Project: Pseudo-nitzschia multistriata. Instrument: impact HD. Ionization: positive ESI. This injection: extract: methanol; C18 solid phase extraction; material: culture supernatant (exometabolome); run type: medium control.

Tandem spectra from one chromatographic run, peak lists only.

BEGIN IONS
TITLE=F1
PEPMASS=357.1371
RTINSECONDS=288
87.0067 13
142.9103 98
143.9051 10
209.0524 13
355.1427 88
355.2713 19
355.3639 12
357.1371 100
END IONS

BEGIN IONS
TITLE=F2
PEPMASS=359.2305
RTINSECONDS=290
123.0110 2
136.0564 3
357.1331 11
357.2447 3
359.2315 100
END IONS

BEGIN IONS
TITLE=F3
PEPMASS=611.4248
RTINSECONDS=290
115.0802 3
173.1295 5
195.0788 3
197.0537 2
293.1210 3
383.1370 3
439.1933 16
440.2278 3
495.2662 9
496.2616 6
551.3274 5
573.3091 8
609.3395 11
611.4229 100
END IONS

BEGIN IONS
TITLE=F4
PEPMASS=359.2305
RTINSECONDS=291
71.0464 2
185.0912 4
357.1391 11
357.2491 4
359.2310 100
END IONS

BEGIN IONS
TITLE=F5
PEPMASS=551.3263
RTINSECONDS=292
147.0882 5
327.0662 56
328.0684 11
383.1328 83
384.1334 19
439.1973 100
440.2000 34
441.2098 8
495.2657 16
551.3216 5
END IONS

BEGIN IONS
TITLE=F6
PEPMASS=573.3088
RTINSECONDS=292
123.0063 3
123.0534 5
181.0215 3
237.0864 4
271.0933 4
570.4996 4
571.4603 9
573.3106 100
END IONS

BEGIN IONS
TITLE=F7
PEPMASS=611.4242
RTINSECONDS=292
383.1297 22
384.1299 4
439.1974 100
440.2003 30
441.2027 8
495.2621 69
496.2686 15
551.3250 33
552.3295 11
573.3048 29
574.3102 9
609.3327 4
611.4227 30
END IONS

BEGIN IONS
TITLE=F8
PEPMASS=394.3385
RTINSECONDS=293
134.0667 20
135.0699 2
322.2406 6
323.2470 6
324.2527 1
394.3387 100
END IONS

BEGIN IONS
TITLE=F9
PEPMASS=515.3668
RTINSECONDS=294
97.0278 3
123.0099 3
167.0824 3
181.0593 4
193.0641 4
237.0860 3
287.1447 13
455.3654 3
512.3956 6
513.4045 6
515.3691 100
END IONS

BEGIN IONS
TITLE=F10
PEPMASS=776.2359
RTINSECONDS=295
223.0439 30
225.0249 13
284.9952 23
299.0485 45
300.0494 17
355.0598 100
356.0605 31
357.0583 15
359.0191 45
360.0203 18
361.0172 10
371.0916 27
372.0943 10
429.0812 19
END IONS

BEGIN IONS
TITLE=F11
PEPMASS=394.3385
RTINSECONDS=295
106.0354 2
134.0666 20
135.0701 3
148.0845 1
249.0891 1
252.1536 1
253.1390 2
268.1658 3
322.2386 11
323.2488 7
324.2462 1
337.2681 2
338.2670 2
394.3391 100
END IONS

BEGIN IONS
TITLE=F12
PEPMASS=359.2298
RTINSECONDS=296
111.0491 3
137.0659 3
185.0948 2
328.2479 3
343.2745 4
357.2502 4
359.2287 100
END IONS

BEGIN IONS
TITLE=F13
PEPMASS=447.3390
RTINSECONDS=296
148.9942 11
321.1896 5
445.3253 10
447.3388 100
END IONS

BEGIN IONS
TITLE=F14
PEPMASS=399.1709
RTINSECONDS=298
123.0076 4
142.9109 30
144.9060 3
167.0456 5
181.0626 5
209.0570 4
225.1268 4
237.0930 7
319.2133 5
357.1468 7
399.1719 100
END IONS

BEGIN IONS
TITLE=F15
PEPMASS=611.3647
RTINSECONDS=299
387.1067 12
443.1711 39
444.1746 11
499.2359 100
500.2392 32
501.2430 5
555.3009 19
556.3040 6
END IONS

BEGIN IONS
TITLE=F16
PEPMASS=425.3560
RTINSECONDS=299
71.0457 9
81.0316 20
85.0632 17
109.0307 21
127.0453 34
155.0441 100
173.0567 7
END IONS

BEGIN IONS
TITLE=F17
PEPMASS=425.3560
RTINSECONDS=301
71.0453 10
81.0313 25
85.0628 10
107.0511 4
109.0318 34
127.0439 32
155.0430 100
156.0472 11
179.0434 5
200.0829 4
312.2154 12
352.2575 6
END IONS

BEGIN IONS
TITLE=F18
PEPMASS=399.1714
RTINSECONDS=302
105.0346 8
142.9085 24
148.0463 43
149.0503 11
204.1207 5
237.1259 5
399.1704 100
END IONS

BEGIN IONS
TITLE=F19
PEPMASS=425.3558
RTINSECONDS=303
71.0451 7
81.0314 14
85.0632 12
109.0309 20
127.0441 25
155.0434 100
156.0470 7
END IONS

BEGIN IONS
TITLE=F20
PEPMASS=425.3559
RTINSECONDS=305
71.0459 9
81.0323 14
85.0636 11
109.0311 34
127.0444 28
128.0498 4
155.0430 100
156.0472 8
173.0546 7
END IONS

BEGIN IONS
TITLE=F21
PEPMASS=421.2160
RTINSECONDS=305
71.0448 4
81.0318 7
85.0649 5
109.0322 23
127.0455 13
155.0433 50
341.2548 100
342.2578 20
END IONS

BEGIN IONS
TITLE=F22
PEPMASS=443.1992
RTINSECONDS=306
101.0245 3
142.9094 16
155.0419 4
183.0414 4
295.1340 4
321.1910 5
363.2350 3
364.2398 4
443.2003 100
END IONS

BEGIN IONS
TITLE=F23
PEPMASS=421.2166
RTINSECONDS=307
81.0322 12
109.0307 6
127.0422 11
155.0427 32
341.2545 100
342.2574 16
END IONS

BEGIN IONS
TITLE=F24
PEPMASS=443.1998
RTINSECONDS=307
123.0536 3
142.9110 20
177.1024 2
223.0736 2
363.2395 9
364.2548 2
440.1917 2
443.1994 100
END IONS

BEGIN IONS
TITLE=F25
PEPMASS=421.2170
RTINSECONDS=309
81.0319 7
109.0317 13
127.0444 8
155.0429 22
341.2547 100
342.2592 19
END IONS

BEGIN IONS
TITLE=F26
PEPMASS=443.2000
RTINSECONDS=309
123.0087 3
133.0542 2
142.9108 28
144.9035 2
177.0916 3
319.2071 3
321.1927 2
341.2518 3
363.2421 9
443.1998 100
END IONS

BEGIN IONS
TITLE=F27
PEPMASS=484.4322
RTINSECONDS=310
124.0824 5
142.0941 100
142.9111 5
143.0982 10
174.1245 20
311.2813 71
312.2853 18
447.3384 20
484.4292 6
END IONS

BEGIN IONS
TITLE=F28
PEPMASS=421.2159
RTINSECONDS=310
81.0318 11
85.0653 14
109.0317 30
127.0459 15
155.0439 64
237.0863 5
341.2540 100
342.2610 13
366.1347 7
419.2691 5
END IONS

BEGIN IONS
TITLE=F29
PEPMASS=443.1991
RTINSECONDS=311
89.0234 10
142.9113 15
144.9096 4
151.0678 4
155.0422 8
197.0534 4
237.0892 6
363.2451 7
443.1997 100
END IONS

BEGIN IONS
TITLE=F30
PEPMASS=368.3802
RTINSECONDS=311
130.1309 5
200.1806 18
200.2168 5
237.0880 5
254.2814 5
295.1360 5
312.3156 8
368.3804 100
END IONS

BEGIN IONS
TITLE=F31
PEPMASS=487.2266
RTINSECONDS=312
123.0499 2
142.0948 4
142.9104 9
153.0253 2
160.9203 2
179.0467 2
311.2810 4
319.2090 2
367.2689 5
383.2656 2
407.2638 4
447.3369 25
448.3398 11
487.2276 100
END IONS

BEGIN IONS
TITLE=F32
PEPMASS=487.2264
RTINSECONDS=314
123.0510 2
142.9096 9
233.0966 2
295.1349 2
321.1851 2
367.2663 8
368.2719 2
383.2879 2
407.2726 4
431.2660 2
447.3395 42
448.3416 14
449.3490 3
487.2262 100
END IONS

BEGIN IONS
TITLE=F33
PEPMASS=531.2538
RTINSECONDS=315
123.0110 5
133.0551 2
155.0421 3
161.0698 4
251.0365 4
271.1013 4
307.0956 14
363.1597 9
411.2990 9
447.3399 6
451.2911 3
529.3730 3
529.4238 3
531.2545 100
END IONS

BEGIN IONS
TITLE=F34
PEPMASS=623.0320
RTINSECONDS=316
269.9223 8
331.9429 16
393.9653 22
413.9682 20
415.9645 23
455.9799 29
475.9898 20
477.9861 35
540.0024 77
541.0002 11
558.0117 36
620.3119 12
621.4194 9
623.0336 100
END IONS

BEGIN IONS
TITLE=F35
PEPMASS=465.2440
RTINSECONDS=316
237.0897 6
385.1700 11
385.2852 100
386.1694 6
386.2873 29
END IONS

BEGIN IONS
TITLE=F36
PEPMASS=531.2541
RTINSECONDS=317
115.0498 3
123.0102 5
181.0567 6
197.0598 3
251.0275 12
267.1016 4
279.0947 5
307.0990 21
363.1620 25
411.3014 16
419.2323 5
444.3497 3
529.2770 3
531.2538 100
END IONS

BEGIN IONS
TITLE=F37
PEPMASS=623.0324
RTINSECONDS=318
311.9375 8
331.9367 9
351.9516 9
393.9619 16
415.9631 13
455.9820 23
475.9883 17
477.9833 36
540.0015 93
541.0077 19
558.0133 30
620.3193 24
621.3160 17
623.0308 100
END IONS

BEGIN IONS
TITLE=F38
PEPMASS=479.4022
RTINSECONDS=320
135.0873 7
195.0730 5
200.2142 19
201.2319 4
208.1155 6
251.0267 7
252.0344 4
261.1261 5
333.2008 5
364.1696 5
464.4772 7
465.4623 8
477.2753 6
479.4030 100
END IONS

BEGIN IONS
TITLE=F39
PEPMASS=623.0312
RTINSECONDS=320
287.9322 9
331.9440 10
393.9636 29
413.9686 14
415.9630 10
455.9821 20
475.9880 17
477.9810 41
540.0031 100
541.0060 18
558.0162 37
620.3114 14
621.3064 13
623.0299 91
END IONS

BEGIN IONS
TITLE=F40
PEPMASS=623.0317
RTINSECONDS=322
331.9383 7
351.9466 8
393.9600 16
413.9731 14
455.9834 20
475.9879 33
477.9840 30
540.0058 81
541.0093 12
558.0126 36
559.0247 6
620.3094 11
621.3087 8
623.0320 100
END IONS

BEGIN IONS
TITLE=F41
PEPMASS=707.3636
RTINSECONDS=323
113.0268 3
137.0614 3
237.0900 3
385.1661 8
551.3230 4
587.4082 4
588.4228 3
605.4503 2
705.2867 4
705.3690 3
705.4741 3
705.5178 3
707.3640 100
END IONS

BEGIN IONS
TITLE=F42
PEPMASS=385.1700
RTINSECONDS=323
142.9112 6
197.0564 6
295.1362 6
311.1359 5
382.3898 12
383.1761 10
385.1694 100
END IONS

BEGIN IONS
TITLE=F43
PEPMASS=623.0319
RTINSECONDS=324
287.9348 9
289.9297 12
331.9422 17
351.9506 11
393.9612 23
413.9660 13
415.9618 12
455.9814 16
475.9897 22
477.9868 46
540.0018 86
558.0151 28
620.3118 11
623.0320 100
END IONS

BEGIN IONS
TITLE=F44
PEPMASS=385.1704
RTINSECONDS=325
142.9075 15
183.0391 7
193.0680 6
237.0875 5
383.1750 12
383.4001 6
385.1694 100
END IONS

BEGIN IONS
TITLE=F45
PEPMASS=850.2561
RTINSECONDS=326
167.0290 10
223.0441 17
284.9960 17
299.0485 44
300.0488 14
355.0596 100
356.0616 30
357.0579 18
359.0177 41
360.0157 12
371.0924 34
372.0920 13
373.0770 10
429.0821 23
END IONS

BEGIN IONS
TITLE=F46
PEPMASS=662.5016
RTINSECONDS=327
136.0323 100
137.0352 10
495.2605 11
496.2640 5
551.3257 5
662.5018 14
END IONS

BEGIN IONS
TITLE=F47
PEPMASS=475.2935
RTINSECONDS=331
251.0287 75
252.0321 16
307.0963 100
308.0982 13
363.1623 66
364.1673 8
419.2287 5
473.3395 5
END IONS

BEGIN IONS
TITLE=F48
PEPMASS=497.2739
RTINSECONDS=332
123.0116 7
147.0956 7
193.0615 10
195.0731 7
207.0853 6
209.0554 14
225.0583 6
251.0735 10
251.1071 10
265.0884 8
296.2423 23
441.2074 20
495.4404 8
497.2756 100
END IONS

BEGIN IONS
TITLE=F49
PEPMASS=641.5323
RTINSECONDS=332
165.0984 3
181.0568 3
209.0950 3
237.0890 3
251.1083 4
307.1385 3
309.1177 4
323.1381 4
329.1456 3
357.1367 3
385.1707 7
639.4072 7
641.5317 100
END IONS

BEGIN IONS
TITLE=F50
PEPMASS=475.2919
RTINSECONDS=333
251.0293 100
252.0310 9
307.0959 80
308.1005 9
309.0991 5
363.1640 45
364.1641 16
419.2346 6
473.3390 9
END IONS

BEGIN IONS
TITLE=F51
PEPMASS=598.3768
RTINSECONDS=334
122.0648 17
123.0649 6
124.0560 100
125.0600 6
181.0590 5
297.1557 4
307.0991 9
353.1850 4
363.1582 7
END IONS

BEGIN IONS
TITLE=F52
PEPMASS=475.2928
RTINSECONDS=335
251.0295 100
252.0302 9
307.0951 79
308.1010 10
363.1619 74
364.1700 8
473.3412 7
475.2884 4
END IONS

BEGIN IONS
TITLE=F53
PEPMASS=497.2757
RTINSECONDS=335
123.0091 11
137.0295 6
195.0766 5
209.0562 11
253.1245 5
261.1340 5
295.1342 7
325.1481 7
367.2116 7
386.1506 7
441.2103 30
442.2136 12
495.2536 14
497.2747 100
END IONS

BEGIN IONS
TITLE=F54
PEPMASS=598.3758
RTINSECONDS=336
122.0632 6
123.0693 4
124.0556 100
125.0582 8
235.1061 5
267.1055 4
363.1619 12
END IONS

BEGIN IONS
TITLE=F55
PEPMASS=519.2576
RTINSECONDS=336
123.0109 7
163.0479 4
195.0769 3
209.0606 3
231.1176 3
255.1393 3
307.0995 6
313.1412 3
363.1623 14
364.1646 4
516.4460 3
517.3644 9
519.2588 100
END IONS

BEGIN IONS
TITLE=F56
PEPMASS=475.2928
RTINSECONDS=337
251.0294 100
252.0326 16
307.0967 84
308.0997 13
363.1627 54
364.1675 8
473.3406 4
END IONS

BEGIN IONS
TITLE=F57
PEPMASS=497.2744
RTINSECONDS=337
179.0795 6
237.0956 9
251.0733 6
305.1994 5
307.1369 5
441.2118 28
442.2129 8
449.3860 6
495.2380 9
497.2731 100
END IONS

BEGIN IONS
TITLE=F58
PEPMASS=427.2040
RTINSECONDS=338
115.0416 6
123.0110 6
142.9087 15
144.9054 5
160.9286 4
179.0440 15
209.0568 6
237.0886 4
347.2377 4
385.1721 18
427.2020 100
END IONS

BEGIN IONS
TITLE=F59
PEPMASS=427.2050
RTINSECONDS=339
123.0461 4
142.9105 23
195.0787 4
235.1103 3
277.1317 4
279.1376 3
347.2460 6
385.1728 3
386.1726 3
427.2036 100
END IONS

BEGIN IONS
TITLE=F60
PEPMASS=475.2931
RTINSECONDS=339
107.0549 4
251.0309 100
252.0353 6
307.0967 87
308.0995 14
363.1613 65
364.1645 15
419.2202 6
473.2404 7
473.3396 9
END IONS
